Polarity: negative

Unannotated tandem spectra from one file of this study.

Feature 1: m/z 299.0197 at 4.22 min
202.0788 , 9 / 271.0249 , 9 / 299.0197 , 100

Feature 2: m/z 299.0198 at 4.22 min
299.0198 , 100

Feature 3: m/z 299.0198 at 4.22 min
202.0788 , 6 / 258.0767 , 2 / 299.0199 , 100

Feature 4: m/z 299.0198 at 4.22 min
299.0197 , 100 / 299.1578 , 16

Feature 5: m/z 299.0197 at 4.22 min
202.0788 , 5 / 258.0775 , 4 / 299.0195 , 100

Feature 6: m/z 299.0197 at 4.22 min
255.0300 , 33 / 299.0198 , 100

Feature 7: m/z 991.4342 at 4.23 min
991.4344 , 100

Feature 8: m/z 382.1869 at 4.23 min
202.0788 , 5 / 219.1392 , 20 / 251.1290 , 3 / 263.1291 , 100

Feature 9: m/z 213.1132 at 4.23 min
169.1236 , 100 / 213.1133 , 88

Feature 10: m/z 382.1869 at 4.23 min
202.0788 , 3 / 219.1392 , 20 / 251.1290 , 3 / 263.1292 , 100 / 382.1886 , 2

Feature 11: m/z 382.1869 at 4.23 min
382.1870 , 100

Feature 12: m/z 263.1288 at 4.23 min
263.1288 , 100
